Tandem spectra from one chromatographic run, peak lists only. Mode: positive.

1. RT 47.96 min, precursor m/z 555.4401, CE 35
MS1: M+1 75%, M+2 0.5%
>40%	537.5083
10-40%	432.3817 455.4638
<10%	237.2684 348.3628 399.4109 400.2863 414.3815 498.4196 499.4245

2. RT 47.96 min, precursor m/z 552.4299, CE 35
>40%	535.4805
10-40%	334.2545 399.4586 412.4578 430.3325 431.3622 479.4354 496.3038 497.4147 534.7347

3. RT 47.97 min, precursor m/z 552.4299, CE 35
>40%	534.5142
10-40%	360.2429 398.4366 399.3328 428.4685 429.3992 430.3839 453.4126 460.4384 496.4084

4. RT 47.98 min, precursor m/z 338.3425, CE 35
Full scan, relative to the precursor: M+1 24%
>40%	303.3145 321.2670
10-40%	304.3395 322.2983
<10%	149.1156 212.2637 226.2184 240.2672 254.2100 268.3009

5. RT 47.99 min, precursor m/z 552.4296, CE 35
>40%	536.3436
10-40%	400.3709 413.4596 414.2881 431.3510 432.4477 498.5200
<10%	346.2588 347.2524 348.3465

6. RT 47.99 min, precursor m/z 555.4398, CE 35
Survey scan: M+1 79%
>40%	537.4507
10-40%	267.3207 400.2625 414.3743 415.3224 432.3040 433.3677 498.3808 499.4656 536.5209

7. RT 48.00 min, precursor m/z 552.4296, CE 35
>40%	535.4671
10-40%	346.3152 347.2734 399.3944 413.4250 430.3877 431.3204 495.3728 497.3892 534.6945

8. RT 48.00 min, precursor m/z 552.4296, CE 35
>40%	534.4304
10-40%	331.2966 346.3917 411.4249 412.3026 430.4896 440.1913 454.4844 478.5015 496.2980

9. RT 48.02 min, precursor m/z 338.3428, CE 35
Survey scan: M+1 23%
>40%	303.3092 321.2646
10-40%	304.3277 322.3685
<10%	212.2537 226.2691 240.1626 254.2723 268.2896 280.2006

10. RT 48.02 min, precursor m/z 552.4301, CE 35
>40%	536.4589
10-40%	361.2834 400.3694 414.4239 432.3364 462.4259 480.3793 497.5118 498.4325 535.4260

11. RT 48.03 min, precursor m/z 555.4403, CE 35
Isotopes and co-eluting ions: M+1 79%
>40%	536.4207 537.4332
10-40%	348.4083 401.3867 414.3958 431.4184 432.4135 433.4551 498.3989 499.3714

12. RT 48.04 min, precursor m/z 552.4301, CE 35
>40%	535.3205
10-40%	399.4037 400.4036 412.3486 413.3419 430.3500 431.3947 497.3668
<10%	347.3416 496.5925

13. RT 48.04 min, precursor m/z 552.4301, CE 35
>40%	534.4774
10-40%	196.9969 398.2643 412.3920 429.4702 430.3630 454.4221 468.3923 494.4780 496.2916

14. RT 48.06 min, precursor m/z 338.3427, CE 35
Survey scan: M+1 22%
>40%	303.3380 321.2588
10-40%	280.3052 322.2762
<10%	177.2007 210.2546 212.2165 240.2765 254.3055 268.2920

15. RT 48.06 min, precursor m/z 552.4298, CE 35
>40%	536.3484
10-40%	401.4426 413.3630 431.3450 432.3834 470.4751 497.4855 498.4986
<10%	347.2646 400.3195

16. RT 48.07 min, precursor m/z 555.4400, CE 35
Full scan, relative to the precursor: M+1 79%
>40%	537.5716
10-40%	347.3369 400.3594 401.4116 414.3640 415.3461 432.2964 498.3728 499.4796 536.5971

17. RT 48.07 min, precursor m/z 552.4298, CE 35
>40%	535.3309
10-40%	413.4022 430.4624 431.4675 497.3941
<10%	345.2459 346.2773 361.3375 387.4003 399.3500

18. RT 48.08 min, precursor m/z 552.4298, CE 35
>40%	534.4913
10-40%	223.1396 225.2310 346.3354 399.4395 414.2882 430.3095 440.4338 442.4016 496.2918

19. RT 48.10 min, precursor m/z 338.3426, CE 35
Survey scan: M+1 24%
>40%	303.3197 321.2689
10-40%	304.3205
<10%	135.1059 149.1690 226.2651 240.2450 254.2290 268.2414 280.3380

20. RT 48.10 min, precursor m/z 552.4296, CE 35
>40%	536.5280
10-40%	361.3447 413.4444 414.4651 431.3337 432.4261 497.3558 498.3493 535.4316
<10%	330.3945

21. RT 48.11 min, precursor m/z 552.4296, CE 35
>40%	535.4533
10-40%	175.1614 321.2256 361.4400 399.3783 400.2827 413.3932 431.3287 497.5503 534.7199

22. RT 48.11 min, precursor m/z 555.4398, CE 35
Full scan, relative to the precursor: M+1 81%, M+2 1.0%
>40%	536.9252 537.5270
10-40%	278.3040 346.3969 348.3444 401.4280 432.2737 433.3932 498.4783 499.3693

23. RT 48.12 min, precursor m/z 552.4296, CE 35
>40%	534.4360
10-40%	398.1624 412.4571 430.3433 440.3673 496.3039
<10%	225.1370 342.3507 458.1092 482.4565

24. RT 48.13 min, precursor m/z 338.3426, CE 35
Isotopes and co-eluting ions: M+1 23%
>40%	303.3486 321.2375
10-40%	280.1695 322.3747
<10%	149.1362 226.1374 240.2861 268.2361 282.2886 283.2895

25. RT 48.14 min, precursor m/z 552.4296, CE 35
>40%	536.4263
10-40%	400.4496 401.3571 413.4581 431.5038 432.3801 460.4424 497.3692 498.4611 535.6814

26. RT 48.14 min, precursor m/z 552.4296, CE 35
>40%	535.3613
10-40%	398.2388 399.4081 412.4885 413.2943 430.3834 431.4361 497.3698
<10%	360.4013 415.2418

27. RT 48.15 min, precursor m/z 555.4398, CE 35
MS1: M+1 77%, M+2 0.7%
>40%	537.4866
10-40%	401.2859 402.3826 415.3287 431.4972 432.3817 433.4878 481.4011 499.4716 536.4549

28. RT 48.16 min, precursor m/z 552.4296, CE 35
>40%	534.5220
10-40%	184.1968 429.2772 430.3209 452.4709 454.3730 482.5823 495.5866 496.4915
<10%	477.8044

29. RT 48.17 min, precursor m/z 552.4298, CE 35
>40%	535.4796 536.3897
10-40%	346.3231 413.3905 431.3196 432.3196 461.3986 497.4493 534.4790 537.4775

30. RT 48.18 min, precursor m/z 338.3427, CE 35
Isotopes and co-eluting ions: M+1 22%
>40%	303.3344 321.2632
<10%	135.1612 149.0920 184.2088 198.2327 212.2237 254.2547 282.2916

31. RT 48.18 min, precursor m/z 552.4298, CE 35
>40%	535.4277
10-40%	347.4246 412.3542 413.5012 429.4628 430.4193 431.4408 443.4578 497.4924 534.7427

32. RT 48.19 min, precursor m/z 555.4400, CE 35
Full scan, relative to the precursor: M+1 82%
>40%	537.4846
10-40%	349.2874 401.2997 414.4080 431.3486 432.3845 497.5030 498.4417 499.3777 536.6501

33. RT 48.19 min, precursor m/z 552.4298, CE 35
>40%	534.4120
10-40%	184.1481 399.3907 412.3619 429.3060 430.3716 495.7482 496.5637
<10%	175.1408 478.4955

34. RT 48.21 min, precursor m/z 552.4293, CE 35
>40%	535.4338 536.4096
10-40%	347.3184 413.3840 430.3395 431.3259 461.3169 497.4078 534.5467 537.5285

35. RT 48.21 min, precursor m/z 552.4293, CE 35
>40%	535.4853
10-40%	400.2697 429.2602 430.3411 431.3624 497.3788
<10%	361.2008 398.4803 399.3851 413.4664

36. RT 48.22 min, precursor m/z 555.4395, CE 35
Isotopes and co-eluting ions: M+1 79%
>40%	536.6459 537.4590
10-40%	349.3193 400.3076 401.2812 431.2923 432.2825 471.4264 498.4120 499.4485

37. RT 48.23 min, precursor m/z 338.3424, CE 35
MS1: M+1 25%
>40%	303.3163 321.2599
<10%	163.1713 198.1033 226.1908 240.2714 254.2907 268.2584 282.2721

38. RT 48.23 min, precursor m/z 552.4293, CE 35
>40%	534.3798
10-40%	184.2310 195.1026 223.1870 360.3987 430.3218 464.4965 496.4293
<10%	332.3806 482.2393

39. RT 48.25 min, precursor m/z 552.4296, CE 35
>40%	535.4484 536.4531
10-40%	346.3263 347.3305 370.9416 413.4535 430.3316 431.2538 498.4045 534.4811

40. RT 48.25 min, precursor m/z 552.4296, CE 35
>40%	497.4612 534.9586 535.5987
10-40%	346.3495 361.2418 399.3726 400.3376 413.3193 431.4531 496.5067

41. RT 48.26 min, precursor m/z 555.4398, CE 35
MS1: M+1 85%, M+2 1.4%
>40%	537.3819
10-40%	400.4882 414.3232 432.3490 433.2797 498.4147 499.3061
<10%	401.3923 415.3774 455.4432

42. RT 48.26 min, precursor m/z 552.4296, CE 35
>40%	534.4266
10-40%	175.1316 184.1677 238.2609 346.3588 412.3800 430.4602 440.4567 460.4450 496.3492

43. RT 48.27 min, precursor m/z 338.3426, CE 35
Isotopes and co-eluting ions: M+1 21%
>40%	303.3226 321.2584
<10%	135.1230 212.0983 226.1796 240.2823 254.1693 268.3271 282.3278

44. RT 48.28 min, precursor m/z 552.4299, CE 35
>40%	534.7368 535.5215 536.4809
10-40%	346.3215 347.3177 370.8793 430.4426 431.3995 497.4072 537.4080

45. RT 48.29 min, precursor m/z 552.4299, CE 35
>40%	535.4001
10-40%	413.3768 430.4099 431.4777 455.4313 461.3842 497.4542
<10%	346.4039 361.3176 496.3453

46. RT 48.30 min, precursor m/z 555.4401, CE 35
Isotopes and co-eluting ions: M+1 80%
>40%	537.4774
10-40%	399.0594 400.3487 401.3947 414.3301 432.3436 433.3931 498.4456 499.5513 536.7469

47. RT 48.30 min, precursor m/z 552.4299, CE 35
>40%	534.5114
10-40%	184.2390 346.3486 400.3119 411.7408 430.3820 452.5104 460.4166 495.3973 496.5005

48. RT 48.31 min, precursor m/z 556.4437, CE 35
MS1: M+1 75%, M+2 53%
>40%	538.3664
10-40%	349.3866 414.2820 433.4894 500.3808
<10%	348.2751 350.3115 402.3464 434.4277 474.2801

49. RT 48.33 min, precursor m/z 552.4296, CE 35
>40%	535.4581 536.4822
10-40%	371.0508 413.4037 414.3094 430.1780 431.3792 497.4194 534.4700 537.3967

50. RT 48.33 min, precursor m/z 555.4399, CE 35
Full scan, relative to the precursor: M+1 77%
>40%	537.4977
10-40%	401.3798 413.3154 414.2772 415.3993 432.3212 457.4296 498.5490 499.5510
<10%	212.1744

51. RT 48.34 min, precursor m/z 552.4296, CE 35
>40%	535.4285
10-40%	237.2472 291.2715 399.3909 413.4650 430.3991 431.4409 461.4308 479.4613 497.4861

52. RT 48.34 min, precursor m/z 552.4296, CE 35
>40%	534.4688
10-40%	184.1463 223.1792 321.2081 346.3886 430.4673 440.4407 452.4550 460.4204 496.2689

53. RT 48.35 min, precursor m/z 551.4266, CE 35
>40%	533.5114
10-40%	210.9930 357.3988 371.2910 411.2715 429.4103 439.2826 453.3835 459.3956 495.4252

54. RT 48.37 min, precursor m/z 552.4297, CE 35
>40%	535.4660 536.4090
10-40%	347.2932 371.0073 430.3055 431.3685 497.3644 498.4165 534.4897 537.3714

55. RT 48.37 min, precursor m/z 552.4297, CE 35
>40%	535.5986
10-40%	346.4156 399.3423 413.3708 429.7288 431.3772 455.1835 495.4681 497.3964 534.7996

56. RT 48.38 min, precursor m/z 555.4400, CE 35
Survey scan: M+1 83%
>40%	537.4014
10-40%	401.3589 414.3113 415.4538 432.4100 498.5661 499.5044
<10%	399.3478 431.3792 463.2629

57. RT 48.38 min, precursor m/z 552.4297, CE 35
>40%	534.4376
10-40%	184.1099 360.2851 398.3867 412.3179 430.3255 478.3533 496.2939
<10%	468.0735 535.3522

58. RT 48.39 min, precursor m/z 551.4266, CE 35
>40%	533.3928
10-40%	265.2245 333.2214 345.3152 373.3298 411.3763 429.2661 453.3188 467.3577 495.4633

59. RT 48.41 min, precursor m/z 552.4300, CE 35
>40%	535.4423 536.4637 537.5128
10-40%	346.3221 347.3657 371.0123 430.4924 431.4167 497.4724 534.5880

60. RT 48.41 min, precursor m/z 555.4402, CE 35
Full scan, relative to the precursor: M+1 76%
>40%	537.4125
10-40%	401.4014 415.4606 432.3672 499.5864 536.6130
<10%	402.3951 414.4234 455.3179 471.4502

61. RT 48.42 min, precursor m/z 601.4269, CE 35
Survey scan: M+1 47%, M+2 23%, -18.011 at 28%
>40%	583.4813
10-40%	221.2010 393.3004 491.4579 509.4121 565.4153 582.8678
<10%	301.2711 367.4371 508.7261

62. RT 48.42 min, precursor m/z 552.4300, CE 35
>40%	535.4449
10-40%	267.2771 346.3055 399.0776 400.1414 412.3167 430.3143 461.4428 496.3597 497.3339

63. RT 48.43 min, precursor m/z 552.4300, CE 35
>40%	534.4213
10-40%	184.1224 197.1407 264.2596 360.3807 398.3671 412.3763 430.4045 494.4719 496.5029

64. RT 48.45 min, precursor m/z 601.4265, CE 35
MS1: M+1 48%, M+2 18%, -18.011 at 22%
>40%	583.3172
10-40%	221.1234 491.3375 509.3531 584.4119
<10%	393.3241 507.3260 565.4195 581.5179

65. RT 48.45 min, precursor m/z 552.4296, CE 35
>40%	536.4578
10-40%	359.1182 413.2887 414.3341 430.3617 431.4406 432.3232 444.2985 498.4127 535.7501

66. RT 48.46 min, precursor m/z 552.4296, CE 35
>40%	535.4581
10-40%	175.1185 210.1360 335.1967 346.2103 414.3043 429.4372 431.4431 469.2479 497.4260

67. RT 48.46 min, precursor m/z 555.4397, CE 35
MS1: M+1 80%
>40%	537.4933
10-40%	415.3632 431.3467 499.4593
<10%	241.1794 417.3651 432.2197 433.4615 498.6516 536.5078

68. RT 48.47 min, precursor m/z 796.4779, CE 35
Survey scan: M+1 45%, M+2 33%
>40%	637.3451 655.2712 778.1978
<10%	351.3016

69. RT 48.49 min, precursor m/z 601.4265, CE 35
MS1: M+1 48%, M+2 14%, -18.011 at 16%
>40%	583.4200
10-40%	221.1543 491.4861 509.2972 582.6734
<10%	391.3340 393.3301 565.3290 581.4230 584.3989

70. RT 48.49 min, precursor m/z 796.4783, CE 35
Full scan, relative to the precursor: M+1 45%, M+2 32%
>40%	655.2538 778.2225
10-40%	637.3557
<10%	351.2636

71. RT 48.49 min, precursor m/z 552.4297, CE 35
>40%	536.3559
10-40%	176.2098 266.2323 360.4043 361.3392 399.3814 414.3674 431.4927 432.4528 498.3470

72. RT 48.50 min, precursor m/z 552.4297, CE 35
>40%	535.3995
10-40%	262.2988 345.9858 413.4307 430.4938 461.5473 496.7728 497.5776
<10%	400.4902 412.1166

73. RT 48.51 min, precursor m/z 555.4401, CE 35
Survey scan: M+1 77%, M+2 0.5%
>40%	537.4415
10-40%	346.3823 360.4075 400.4570 401.4282 432.3076 463.4579 498.3953 499.5928 536.6871

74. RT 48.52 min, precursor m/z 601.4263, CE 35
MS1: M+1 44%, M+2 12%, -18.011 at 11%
>40%	583.3940
10-40%	221.1257 491.3746 509.3300 582.7336 584.4218
<10%	301.2188 393.3709 510.4011 565.4541

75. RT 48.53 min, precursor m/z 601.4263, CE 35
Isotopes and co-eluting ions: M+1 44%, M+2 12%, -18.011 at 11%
>40%	583.5306 584.3948
10-40%	221.0528 393.1768 394.2807 492.3643 509.2761 510.3412
<10%	222.2181 566.5595

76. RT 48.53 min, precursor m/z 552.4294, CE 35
>40%	536.5816
10-40%	346.2579 347.2675 400.3813 414.4474 431.4116 432.3627 462.4611 498.4915 535.9185

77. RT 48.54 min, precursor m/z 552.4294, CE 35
>40%	535.3447
10-40%	360.3101 399.3054 413.4122 431.4516 461.4075 497.4142
<10%	320.1796 347.2067 373.4325

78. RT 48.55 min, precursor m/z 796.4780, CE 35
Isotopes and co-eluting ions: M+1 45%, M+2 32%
>40%	655.3875 778.1980
10-40%	637.5182
<10%	351.2821 654.7833

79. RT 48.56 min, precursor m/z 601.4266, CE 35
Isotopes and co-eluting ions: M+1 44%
>40%	583.3614
10-40%	221.1716 491.3988 509.4404 582.7198 584.3673
<10%	391.2899 393.2910 508.8167 565.4700

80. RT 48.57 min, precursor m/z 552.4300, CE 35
>40%	536.3698
10-40%	362.3040 400.3443 431.4388 432.3562 454.3257 497.4401 498.4860
<10%	430.7523 441.5236

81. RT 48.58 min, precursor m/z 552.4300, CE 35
>40%	535.3370
10-40%	308.2853 346.1609 399.3856 413.3574 430.3242 431.4308 461.3665 479.2455 497.5516

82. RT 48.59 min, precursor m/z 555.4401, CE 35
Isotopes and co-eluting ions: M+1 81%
>40%	537.3903
10-40%	269.2296 432.2618 433.4055 463.4027 499.3906
<10%	251.0907 322.3384 347.4064 431.4351

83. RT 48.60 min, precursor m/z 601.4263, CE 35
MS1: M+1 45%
>40%	583.4346
10-40%	221.1926 491.3104 509.3551 565.3089 582.8012 584.4807
<10%	301.3124 393.3339 581.3994

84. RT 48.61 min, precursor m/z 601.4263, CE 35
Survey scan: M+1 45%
>40%	584.3929
10-40%	221.1192 394.3890 492.4942 509.2979 510.3230 583.5031
<10%	222.1559 393.3007 566.4271

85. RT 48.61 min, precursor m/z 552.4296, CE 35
>40%	536.3358
10-40%	306.3319 360.6816 413.3199 432.3627 498.5124
<10%	347.4146 430.1706 480.4863 497.7427

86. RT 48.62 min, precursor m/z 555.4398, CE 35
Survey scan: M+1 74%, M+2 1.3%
>40%	537.4060
10-40%	431.4882 432.4464 433.3267 455.4659 463.4555 498.5165 499.4247
<10%	269.2702 461.3380

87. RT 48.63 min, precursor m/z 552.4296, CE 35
>40%	535.5493
10-40%	399.4651 400.3354 431.3726 461.4969 497.4649
<10%	175.1591 343.2921 358.3041 534.7744

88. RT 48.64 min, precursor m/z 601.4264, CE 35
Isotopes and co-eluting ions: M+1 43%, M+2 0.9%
>40%	583.3172
10-40%	221.1413 491.3764 509.3652 584.4774
<10%	301.1871 393.3718 510.4472 565.4568

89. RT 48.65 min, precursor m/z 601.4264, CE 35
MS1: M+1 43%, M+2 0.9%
>40%	583.3858 584.3985
10-40%	221.1757 393.1582 491.3533 492.4948 509.3455 510.3325 565.3688 566.3098

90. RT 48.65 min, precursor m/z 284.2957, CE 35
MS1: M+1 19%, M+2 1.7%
>40%	88.0340 102.0504 116.0973
10-40%	95.0729 97.0875 130.1384 186.1727 200.1413 214.2100 266.2979

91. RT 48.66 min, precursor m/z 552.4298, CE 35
>40%	536.4719
10-40%	276.2122 322.3737 360.3804 399.3390 413.4958 414.4533 470.3591 480.3575 498.3982

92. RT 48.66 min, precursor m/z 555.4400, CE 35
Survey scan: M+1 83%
>40%	537.3489
10-40%	415.4596 431.4739 499.4984
<10%	361.3478 365.3208 432.3403 445.2826 455.4084 463.3060

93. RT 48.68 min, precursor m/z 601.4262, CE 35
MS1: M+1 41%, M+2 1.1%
>40%	583.4476
10-40%	221.1441 491.3204 509.3535 582.8333 584.3845
<10%	301.2499 393.4467 508.6629 565.3710

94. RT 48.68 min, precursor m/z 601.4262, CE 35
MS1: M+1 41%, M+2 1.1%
>40%	583.4380 584.4088
10-40%	221.1453 393.2868 491.3644 509.3796 510.4662 565.3459
<10%	492.3694 566.4136

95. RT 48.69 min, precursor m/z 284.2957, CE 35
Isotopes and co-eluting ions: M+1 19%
>40%	88.0052 102.0012 116.1137
10-40%	130.0799 144.1843 158.1653 172.1908 186.1663 200.2437 266.3303

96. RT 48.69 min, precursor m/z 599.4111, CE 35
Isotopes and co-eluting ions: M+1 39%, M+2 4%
>40%	221.1258 391.4095 507.3884 539.3422 581.3721
10-40%	419.2228 427.4415 538.6236 543.2977 563.3882

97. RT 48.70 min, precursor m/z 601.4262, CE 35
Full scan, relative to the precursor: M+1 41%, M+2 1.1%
>40%	585.3417
10-40%	511.4193 567.3295 583.2997
<10%	221.1348 222.1751 223.2664 395.2509 493.4637 510.3038

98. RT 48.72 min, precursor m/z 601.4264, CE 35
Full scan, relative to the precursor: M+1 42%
>40%	583.3260
10-40%	221.2153 491.3965 509.3561 584.3837
<10%	393.2064 565.4338

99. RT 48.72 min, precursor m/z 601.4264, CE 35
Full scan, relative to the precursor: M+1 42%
>40%	584.4184
10-40%	221.1428 394.3192 492.4081 509.3311 510.4407 566.3821 583.5479
<10%	222.1716 301.3140

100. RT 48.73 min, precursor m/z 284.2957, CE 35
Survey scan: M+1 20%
>40%	88.1130 102.0625 116.0158
10-40%	130.0556 186.1751 200.1871 214.2469 228.2298 242.2123
<10%	97.0529

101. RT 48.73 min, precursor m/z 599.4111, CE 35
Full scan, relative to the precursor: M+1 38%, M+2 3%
>40%	221.2094 507.4174 539.2955 581.3912
10-40%	247.1451 391.2325 419.3387 427.3547 543.4356 563.5370

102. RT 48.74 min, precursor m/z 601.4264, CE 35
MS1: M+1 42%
>40%	585.4900
10-40%	493.3660 510.4496 511.4955 567.4631 583.3851 584.7135
<10%	221.1158 222.1892 395.3718

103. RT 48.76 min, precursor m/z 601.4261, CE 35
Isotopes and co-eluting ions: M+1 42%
>40%	583.3699
10-40%	221.2025 491.3626 509.3778
<10%	301.1862 393.3580 565.4180 584.3142

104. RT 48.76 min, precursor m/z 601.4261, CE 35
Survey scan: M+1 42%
>40%	584.4732
10-40%	221.2084 492.3798 509.3266 510.4068 583.5889
<10%	222.2436 393.2673 394.4084 566.4493

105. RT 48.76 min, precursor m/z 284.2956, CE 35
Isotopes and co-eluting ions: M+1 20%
>40%	88.0255 102.0674 116.1037
10-40%	97.0784 135.0293 186.1978 200.1929 214.2265 242.2339
<10%	266.0182

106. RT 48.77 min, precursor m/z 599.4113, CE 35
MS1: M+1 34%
>40%	221.2096 391.3427 507.3464 539.3371 581.3553
10-40%	299.3543 419.3203 427.3913 543.3882 563.3566

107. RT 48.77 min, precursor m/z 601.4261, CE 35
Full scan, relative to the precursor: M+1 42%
>40%	585.4030
10-40%	221.1410 493.3717 510.3157 511.4299 567.4125 583.3943 584.7316
<10%	393.3435 394.3746

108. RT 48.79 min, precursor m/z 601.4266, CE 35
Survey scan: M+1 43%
>40%	583.4239
10-40%	221.2201 393.3329 491.3393 509.3501 582.8165 584.3400
<10%	301.2444 565.3891 581.3811

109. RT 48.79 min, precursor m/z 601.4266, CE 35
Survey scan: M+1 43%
>40%	584.4100
10-40%	221.0741 394.3582 492.4496 509.2424 510.3809 566.4767 583.4290
<10%	222.2127 301.3664

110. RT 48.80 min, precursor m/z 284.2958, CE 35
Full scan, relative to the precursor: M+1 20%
>40%	88.0830 102.0757 116.1330
10-40%	100.0853 106.9824 130.0902 144.1143 186.2203
<10%	97.0627 135.1110

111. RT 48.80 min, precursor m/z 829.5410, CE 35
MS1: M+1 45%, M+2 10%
>40%	796.4771 797.4458
10-40%	503.1128 566.1889 567.4278 613.3937
<10%	523.3032 645.3777 769.4576 810.5708

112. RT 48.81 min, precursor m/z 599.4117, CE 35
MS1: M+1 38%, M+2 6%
>40%	221.2102 391.2945 507.3179 539.3294 581.3863
10-40%	247.2391 419.3447 427.3289 441.3663 543.3477

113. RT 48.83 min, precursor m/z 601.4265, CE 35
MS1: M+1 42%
>40%	583.3307
10-40%	221.1710 491.3677 509.4401 584.3312
<10%	301.3088 393.2676 508.7903 565.4435

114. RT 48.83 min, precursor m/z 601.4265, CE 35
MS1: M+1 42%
>40%	583.5691 584.4053
10-40%	221.1470 492.4165 509.3763 510.3447 566.4925
<10%	393.4404 394.4291 491.3259

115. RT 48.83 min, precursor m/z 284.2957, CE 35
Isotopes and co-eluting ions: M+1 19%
>40%	88.0459 102.0703 116.1318
10-40%	95.0383 97.1036 144.1606 158.1478 186.2301 200.1779 228.2712

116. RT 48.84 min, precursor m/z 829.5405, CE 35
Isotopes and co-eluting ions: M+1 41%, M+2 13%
>40%	796.4030 797.5193
10-40%	502.3088 566.3322 567.4818
<10%	503.4071 613.3377 687.7401 810.5981 811.3538

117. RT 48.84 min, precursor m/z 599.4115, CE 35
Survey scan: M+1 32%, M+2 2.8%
>40%	221.2325 391.2737 507.3411 539.2283 581.5431
10-40%	203.1537 419.3462 427.3088 543.3560 580.8132

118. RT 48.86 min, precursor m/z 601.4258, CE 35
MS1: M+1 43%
>40%	583.4230
10-40%	221.1658 491.4178 509.3558 582.7137 584.4583
<10%	301.2516 393.3017 508.4554 565.4335

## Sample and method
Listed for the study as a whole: Physcomitrium patens, blank sample
MS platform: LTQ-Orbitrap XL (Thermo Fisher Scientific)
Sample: strain: Gransden; treatment: 18O treatment; organism: Physcomitrium patens; tissue: gametophore
Project: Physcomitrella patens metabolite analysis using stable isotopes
